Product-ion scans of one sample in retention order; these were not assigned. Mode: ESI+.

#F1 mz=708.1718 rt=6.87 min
73.0122, 3
91.0262, 2
149.0213, 2
184.8661, 2
194.9809, 2
223.0478, 8
224.0475, 6
225.0420, 7
226.0265, 2
244.8245, 2
281.0412, 3
283.0249, 2
284.9952, 6
285.9954, 6
286.9917, 5
299.0476, 6
300.0510, 5
301.0457, 14
302.0474, 4
343.0006, 3
355.0594, 9
356.0608, 12
357.0601, 14
358.0594, 9
359.0181, 3
359.0560, 4
360.0180, 5
361.0144, 7
362.0190, 2
373.0887, 5
374.0890, 3
432.0799, 4
523.4681, 3
551.3305, 4
705.5124, 2
708.1708, 100

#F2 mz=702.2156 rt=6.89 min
73.0118, 9
149.0194, 8
167.0318, 9
194.9829, 10
207.0124, 4
223.0454, 44
224.0462, 8
225.0254, 20
226.0260, 4
266.9832, 11
281.0368, 13
284.9960, 32
285.9997, 7
286.9921, 6
297.0692, 9
299.0493, 46
300.0498, 13
301.0489, 8
341.0075, 12
355.0605, 100
356.0602, 37
357.0572, 17
358.0577, 6
359.0190, 41
360.0177, 17
361.0150, 10
371.0910, 21
372.0931, 6
373.0774, 5
429.0811, 20
430.0841, 8
431.0838, 5
445.1135, 4

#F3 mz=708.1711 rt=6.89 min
149.0190, 3
194.9809, 4
223.0466, 10
224.0486, 6
225.0435, 10
226.0465, 3
283.0370, 4
284.9955, 9
285.9985, 4
286.9946, 6
287.9925, 3
299.0489, 10
300.0529, 6
301.0500, 15
355.0589, 11
356.0637, 13
357.0583, 17
358.0576, 12
359.0218, 5
359.0542, 5
360.0194, 5
361.0209, 9
362.0164, 6
363.0102, 5
371.0897, 4
372.0967, 4
373.0913, 8
375.0730, 3
431.0822, 4
432.0758, 3
495.2608, 3
523.4738, 4
537.4830, 4
551.3258, 4
607.3958, 4
708.1710, 100

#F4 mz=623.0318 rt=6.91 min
269.9225, 4
289.9303, 7
290.9151, 5
331.9427, 12
351.9516, 8
353.9467, 5
373.9549, 4
393.9632, 23
413.9698, 15
415.9665, 13
455.9819, 21
457.9798, 6
475.9892, 25
477.9847, 41
540.0037, 100
541.0044, 9
558.0146, 32
623.0312, 78

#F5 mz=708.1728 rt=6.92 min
223.0461, 8
224.0451, 3
225.0217, 5
225.0458, 6
226.0281, 4
282.0414, 3
283.0316, 3
284.9979, 3
285.9969, 5
286.9955, 4
299.0528, 8
300.0474, 8
301.0442, 7
302.0466, 4
355.0597, 12
356.0625, 10
357.0552, 17
358.0563, 11
359.0212, 5
359.0592, 5
360.0190, 4
360.0514, 3
361.0184, 7
362.0150, 3
363.0125, 3
373.1012, 3
431.0822, 5
432.0765, 3
495.2655, 4
523.4630, 4
537.4806, 3
551.3192, 4
552.3369, 4
593.5471, 3
607.3904, 4
708.1706, 100

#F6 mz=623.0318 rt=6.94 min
269.9227, 4
287.9348, 5
289.9306, 8
290.9147, 5
291.9266, 4
329.9467, 4
331.9429, 11
351.9511, 9
353.9454, 5
373.9557, 4
393.9628, 22
395.9590, 5
413.9702, 15
415.9661, 13
455.9827, 20
457.9786, 7
475.9891, 25
477.9850, 36
540.0036, 100
541.0056, 8
558.0155, 33
623.0320, 79

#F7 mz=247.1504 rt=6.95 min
107.0302, 10
120.0522, 12
124.0587, 100
125.0630, 7
148.0616, 24
154.0482, 8
189.0956, 5

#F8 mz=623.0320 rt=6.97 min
269.9230, 4
287.9330, 4
289.9297, 8
291.9266, 4
331.9432, 13
351.9504, 9
353.9465, 4
373.9557, 5
393.9632, 22
413.9706, 16
415.9658, 14
455.9833, 20
457.9793, 8
475.9891, 22
477.9856, 37
540.0037, 100
541.0070, 8
558.0152, 31
623.0320, 76

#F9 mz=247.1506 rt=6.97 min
107.0296, 8
120.0532, 12
124.0595, 100
125.0605, 7
148.0621, 22
154.0486, 6
165.0920, 6

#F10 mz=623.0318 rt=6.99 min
125.9637, 4
269.9217, 5
287.9345, 4
289.9305, 7
290.9152, 5
291.9259, 4
329.9481, 5
331.9428, 15
333.9395, 4
351.9503, 9
353.9461, 5
373.9555, 5
393.9633, 26
395.9596, 4
413.9710, 16
415.9656, 15
455.9820, 23
457.9769, 6
475.9890, 25
477.9846, 40
540.0035, 100
541.0066, 9
558.0148, 32
623.0316, 81

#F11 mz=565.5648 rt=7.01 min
281.2814, 10
282.2657, 87
283.2698, 25
299.2940, 15
300.2937, 6
309.3152, 13
310.2981, 100
311.3023, 23
327.3257, 24

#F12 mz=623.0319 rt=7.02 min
269.9227, 4
289.9295, 8
290.9151, 4
329.9489, 4
331.9426, 14
333.9383, 4
351.9502, 9
393.9631, 24
395.9589, 5
413.9710, 15
415.9666, 13
455.9826, 21
457.9790, 7
475.9887, 23
477.9853, 35
540.0038, 100
541.0048, 9
558.0142, 32
623.0313, 77

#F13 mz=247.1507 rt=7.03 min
120.0516, 7
124.0591, 100
148.0623, 32
154.0506, 6
165.0887, 10

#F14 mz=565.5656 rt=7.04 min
281.2803, 15
282.2664, 97
283.2689, 24
284.2768, 5
299.2937, 20
300.2915, 5
309.3130, 15
310.2985, 100
311.3031, 26
327.3271, 20

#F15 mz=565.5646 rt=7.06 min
281.2812, 17
282.2663, 100
283.2675, 18
284.2713, 4
299.2924, 20
300.2987, 5
309.3145, 18
310.2987, 99
311.3016, 21
327.3262, 22
565.5652, 5

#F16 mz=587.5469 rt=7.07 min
310.2971, 2
413.9688, 2
475.9913, 3
558.0159, 19
585.4323, 5
586.0438, 4
587.5471, 100

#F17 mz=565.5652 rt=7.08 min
281.2816, 15
282.2651, 100
283.2692, 17
284.2776, 4
299.2937, 20
309.3141, 19
310.2990, 93
311.3026, 26
327.3269, 17
328.3302, 6
565.5692, 5

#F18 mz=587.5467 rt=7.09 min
255.2177, 3
309.3163, 2
310.2898, 2
393.9589, 2
455.9837, 3
475.9901, 4
558.0119, 17
585.4285, 3
586.0463, 5
587.5470, 100

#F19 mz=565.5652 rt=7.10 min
281.2812, 16
282.2661, 100
283.2694, 23
299.2929, 19
300.2982, 5
309.3145, 17
310.2986, 91
311.3014, 23
327.3270, 18
328.3325, 4

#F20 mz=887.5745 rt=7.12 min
194.9852, 4
300.2499, 2
523.4694, 2
524.4813, 2
645.3414, 13
646.3403, 3
887.5728, 100

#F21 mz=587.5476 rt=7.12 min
310.3042, 4
311.2832, 1
455.9871, 2
558.0159, 16
559.0137, 2
585.4291, 2
586.0452, 2
587.5488, 100

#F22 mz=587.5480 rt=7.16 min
255.2152, 2
310.3008, 2
311.2873, 1
393.9616, 1
475.1858, 1
475.9949, 2
531.2428, 1
558.0165, 12
559.0135, 1
585.4269, 1
585.4621, 1
587.5474, 100

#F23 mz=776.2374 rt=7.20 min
73.0121, 4
149.0188, 8
167.0327, 7
194.9832, 9
223.0462, 28
225.0262, 15
266.9833, 5
281.0397, 10
284.9972, 24
286.0009, 5
286.9956, 6
297.0719, 6
299.0493, 51
300.0500, 14
301.0500, 9
341.0070, 10
355.0602, 100
356.0620, 34
357.0598, 23
358.0594, 5
359.0199, 43
360.0197, 13
361.0154, 11
371.0930, 22
372.0948, 7
373.0831, 9
415.0301, 6
429.0825, 16
430.0880, 9
431.0819, 5
445.1081, 7

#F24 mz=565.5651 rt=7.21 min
281.2821, 19
282.2656, 97
283.2693, 21
299.2933, 17
300.2949, 5
309.3136, 14
310.2989, 100
311.3018, 24
327.3260, 14

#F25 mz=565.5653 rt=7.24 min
281.2813, 14
282.2659, 100
283.2685, 16
299.2935, 16
300.2972, 4
309.3140, 14
310.2988, 91
311.3016, 26
327.3259, 17
565.5653, 4

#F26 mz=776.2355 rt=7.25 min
73.0114, 4
149.0203, 8
167.0328, 9
194.9818, 6
223.0458, 34
224.0471, 7
225.0264, 14
266.9846, 6
281.0368, 15
284.9958, 26
285.9954, 8
297.0695, 7
299.0496, 47
300.0515, 13
301.0464, 7
341.0085, 8
355.0609, 100
356.0621, 33
357.0587, 23
358.0598, 5
359.0192, 45
360.0220, 12
361.0177, 10
371.0921, 25
372.0931, 7
373.0844, 7
415.0306, 6
429.0818, 19
430.0836, 7
431.0807, 6
445.1153, 7

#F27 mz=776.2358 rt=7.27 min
73.0115, 5
149.0199, 11
167.0318, 8
194.9823, 6
223.0464, 31
224.0463, 10
225.0253, 11
266.9824, 5
281.0378, 12
282.0378, 6
284.9954, 29
285.9980, 8
297.0685, 9
299.0493, 49
300.0478, 14
301.0513, 6
303.0096, 4
341.0083, 10
355.0603, 100
356.0614, 33
357.0593, 21
358.0573, 6
359.0203, 42
360.0205, 13
361.0172, 11
371.0924, 18
372.0914, 10
373.0847, 7
415.0314, 5
429.0812, 20
430.0809, 7
431.0764, 4
445.1143, 7

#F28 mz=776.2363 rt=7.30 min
73.0104, 11
91.0247, 6
149.0212, 11
167.0329, 10
194.9816, 14
207.0136, 4
223.0453, 33
224.0480, 8
225.0266, 17
226.0266, 4
227.0258, 6
239.0782, 6
266.9832, 8
281.0381, 14
284.9985, 23
285.9993, 8
297.0731, 5
299.0504, 53
300.0486, 14
301.0446, 10
341.0098, 15
355.0598, 100
356.0612, 29
357.0623, 17
358.0567, 7
359.0208, 44
360.0201, 15
361.0255, 7
362.0166, 4
371.0927, 19
372.0949, 8
373.0778, 7
429.0804, 21
430.0809, 11
431.0837, 9
445.1159, 7

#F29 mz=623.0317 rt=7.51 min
125.9641, 5
269.9218, 5
287.9342, 6
289.9302, 11
291.9268, 5
329.9480, 5
331.9426, 15
333.9381, 5
351.9503, 10
353.9454, 5
373.9558, 5
391.9663, 4
393.9636, 26
395.9604, 6
413.9708, 17
415.9655, 15
455.9828, 23
457.9781, 6
475.9899, 23
477.9847, 44
478.9825, 4
540.0035, 100
541.0049, 10
558.0148, 36
623.0316, 75

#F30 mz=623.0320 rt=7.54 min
269.9224, 6
289.9307, 8
290.9146, 5
291.9256, 4
329.9480, 4
331.9435, 15
351.9507, 9
353.9452, 5
393.9630, 21
395.9560, 4
413.9706, 16
415.9653, 15
455.9828, 23
457.9782, 6
475.9891, 24
477.9849, 38
478.9839, 4
540.0036, 100
541.0076, 8
558.0144, 32
623.0310, 78

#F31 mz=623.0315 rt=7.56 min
269.9217, 5
287.9342, 5
289.9296, 7
290.9142, 4
291.9244, 4
329.9490, 5
331.9438, 13
333.9381, 4
351.9503, 9
353.9469, 4
373.9552, 5
393.9629, 25
395.9588, 6
413.9692, 15
415.9657, 16
455.9826, 22
457.9775, 8
475.9891, 25
477.9846, 40
540.0039, 100
541.0054, 9
558.0146, 34
623.0309, 81

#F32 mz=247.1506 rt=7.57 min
83.0281, 5
107.0309, 10
120.0528, 10
124.0590, 100
148.0618, 22
154.0471, 8
165.0905, 6

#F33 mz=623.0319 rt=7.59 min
287.9341, 5
289.9306, 7
290.9151, 4
291.9242, 4
311.9359, 4
331.9438, 12
333.9379, 5
351.9519, 9
353.9444, 5
373.9547, 4
393.9632, 26
395.9598, 4
413.9696, 15
415.9656, 14
455.9822, 21
457.9777, 6
475.9891, 25
477.9850, 39
540.0035, 100
541.0070, 9
558.0153, 37
623.0308, 76

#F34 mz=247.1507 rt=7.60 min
107.0298, 9
120.0512, 4
124.0591, 100
125.0622, 5
148.0621, 26
154.0491, 7
165.0909, 12

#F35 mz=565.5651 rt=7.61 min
281.2808, 15
282.2660, 100
283.2686, 14
299.2913, 17
300.2960, 6
309.3149, 12
310.2987, 89
311.3000, 20
327.2782, 4
327.3238, 18

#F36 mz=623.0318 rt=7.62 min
125.9638, 4
269.9225, 4
287.9347, 5
289.9302, 7
329.9469, 5
331.9435, 14
333.9407, 4
351.9509, 10
353.9482, 5
373.9568, 5
393.9635, 23
395.9581, 5
413.9703, 16
415.9668, 14
455.9826, 23
457.9791, 5
475.9903, 25
477.9851, 37
540.0035, 100
541.0076, 9
558.0160, 36
623.0323, 73

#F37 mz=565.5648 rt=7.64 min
281.2805, 21
282.2655, 95
283.2676, 20
284.2773, 5
299.2933, 23
300.2960, 5
309.3131, 16
310.2982, 100
311.3007, 26
312.3137, 4
327.3267, 21

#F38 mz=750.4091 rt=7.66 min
709.3829, 100
710.3851, 52
711.3820, 55
712.3859, 23

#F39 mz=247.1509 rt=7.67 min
107.0305, 7
120.0537, 12
124.0593, 100
125.0605, 6
148.0629, 28
154.0491, 6
165.0932, 6

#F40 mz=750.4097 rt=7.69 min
124.0593, 5
709.3826, 100
710.3853, 55
711.3829, 63
712.3835, 26

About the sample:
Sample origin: Staphylococcus sp.
Acquired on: impact HD
Extract: SPE HLB, 100% MeOH elution
Material: culture extract of skin isolate
Setting: human skin isolate
Medium: TSB
Title: Human Skin Microbiome Isolates
Repository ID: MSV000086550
